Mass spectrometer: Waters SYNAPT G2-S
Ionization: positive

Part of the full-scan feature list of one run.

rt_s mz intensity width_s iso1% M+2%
420 289.175 1.3e3 7 25 -
420 343.160 8.0e2 6 - -
420 569.085 5.3e2 5 - -
421 531.130 2.1e3 6 24 -
421 347.097 1.7e3 5 - -
421 281.112 1.5e3 6 - -
421 333.117 9.3e2 6 - -
422 235.108 9.5e2 7 - -
422 271.059 8.1e2 7 - -
422 174.076 7.9e2 9 - -
422 225.121 7.4e2 13 - -
422 401.119 6.8e2 9 - -
422 341.047 5.2e2 6 - -
422 380.154 4.9e2 7 - -
423 491.098 2.1e3 9 29 -
423 140.107 1.7e3 7 - -
423 210.113 1.4e3 7 - -
423 350.170 1.3e3 4 21 -
423 189.032 9.3e2 9 - -
423 243.065 7.7e2 7 - -
423 330.191 5.5e2 10 - -
423 498.136 5.0e2 9 - -
424 247.165 2.3e3 7 - -
424 338.171 2.1e3 5 16 -
424 169.060 1.2e3 9 - -
424 117.054 1.0e3 5 - -
424 180.102 9.0e2 6 - -
424 147.076 8.2e2 5 - -
424 185.128 7.9e2 11 - -
424 381.158 6.2e2 7 - -
424 315.083 6.1e2 10 - -
425 226.155 6.3e2 6 - -
425 487.155 5.3e2 9 - -
425 208.169 5.1e2 51 - -
426 242.084 1.3e3 7 - -
426 311.120 1.2e3 6 - -
426 289.139 1.0e3 6 - -
426 170.080 9.6e2 6 - -
426 327.093 5.8e2 4 - -
426 188.128 5.0e2 7 - -
427 535.088 2.0e3 9 23 -
427 302.182 1.9e3 6 16 -
427 453.142 1.7e3 9 30 -
427 275.069 1.7e3 10 - -
427 519.114 1.6e3 9 - -
427 475.123 1.5e3 9 25 -
427 141.102 9.5e2 7 - -
427 132.102 8.1e2 9 - -
429 350.101 2.8e3 9 - -
429 229.129 2.6e3 6 - -
429 379.120 2.4e3 6 17 -
429 497.132 2.1e3 11 - -
429 610.318 1.6e3 9 34 14
429 114.066 1.2e3 7 - -
429 422.101 1.1e3 11 - -
429 395.094 1.1e3 6 - -
429 515.536 8.8e2 97 - -
429 332.206 7.0e2 8 - -
429 355.143 5.3e2 6 - -
429 251.138 5.3e2 7 - -
430 407.183 2.1e3 6 22 13
430 162.055 5.3e2 11 - -
431 128.071 1.3e3 11 - -
431 270.064 1.3e3 7 - -
431 128.107 7.8e2 7 - -
431 243.145 5.5e2 7 - -
431 133.062 5.1e2 11 - -
432 109.076 2.5e3 9 10 -
432 126.102 2.1e3 10 - -
432 191.102 1.7e3 6 - -
432 153.066 7.4e2 7 - -
433 175.082 1.4e3 4 - -
434 247.128 2.2e3 7 - -
434 210.076 2.2e3 5 - -
434 311.159 1.6e3 7 - -
434 201.123 1.5e3 7 11 -
434 253.152 8.5e2 9 - -
434 269.111 6.2e2 6 - -
434 110.071 6.1e2 16 - -
434 212.092 5.6e2 5 - -
434 156.077 5.4e2 11 - -
435 132.012 7.5e2 7 - -
435 325.174 6.5e2 7 - -
435 244.118 5.4e2 5 - -
436 226.107 2.6e3 13 20 -
436 279.133 1.5e3 6 16 -
436 173.092 1.2e3 10 - -
436 416.153 8.2e2 8 - -
436 209.092 8.2e2 6 - -
436 346.123 7.0e2 5 - -
437 227.091 2.3e3 6 11 -
437 175.144 1.7e3 6 - -
437 685.201 1.5e3 60 - -
437 459.087 1.3e3 5 - -
437 167.070 1.2e3 6 - -
437 256.081 1.0e3 12 - -
437 199.143 9.8e2 7 - -
437 438.157 9.7e2 6 - -
437 443.114 9.2e2 6 - -
437 313.137 8.6e2 8 - -
